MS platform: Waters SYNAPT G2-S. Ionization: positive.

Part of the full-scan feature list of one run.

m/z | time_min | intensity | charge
243.101 | 6.28 | 6.5e2 | -
414.269 | 6.28 | 6.2e2 | -
313.105 | 6.28 | 5.9e2 | -
295.150 | 6.36 | 2.1e3 | -
217.122 | 6.36 | 1.7e3 | -
297.130 | 6.36 | 1.4e3 | -
239.164 | 6.36 | 1.4e3 | -
171.118 | 6.36 | 1.3e3 | -
249.185 | 6.36 | 1.2e3 | -
307.115 | 6.36 | 1.1e3 | -
115.055 | 6.36 | 9.4e2 | -
211.148 | 6.36 | 9.3e2 | -
143.086 | 6.36 | 9.1e2 | -
325.198 | 6.36 | 8.9e2 | -
323.183 | 6.42 | 2.1e3 | -
119.086 | 6.42 | 2.0e3 | -
180.102 | 6.42 | 2.0e3 | -
221.154 | 6.42 | 2.0e3 | -
254.198 | 6.42 | 1.7e3 | -
163.112 | 6.42 | 1.6e3 | -
175.112 | 6.42 | 1.4e3 | -
453.210 | 6.42 | 1.4e3 | -
128.062 | 6.42 | 1.3e3 | -
141.070 | 6.42 | 1.3e3 | -
203.143 | 6.42 | 1.3e3 | -
129.070 | 6.42 | 1.2e3 | -
189.127 | 6.42 | 1.1e3 | -
117.071 | 6.42 | 1.1e3 | -
155.086 | 6.42 | 1.0e3 | -
215.143 | 6.42 | 9.2e2 | -
183.117 | 6.42 | 8.6e2 | -
363.178 | 6.42 | 7.7e2 | -
325.179 | 6.42 | 6.8e2 | -
277.216 | 6.42 | 6.8e2 | -
341.137 | 6.42 | 6.5e2 | -
427.197 | 6.50 | 1.7e3 | -
437.178 | 6.50 | 1.7e3 | -
177.128 | 6.50 | 1.6e3 | -
337.162 | 6.50 | 1.1e3 | -
231.099 | 6.50 | 7.7e2 | -
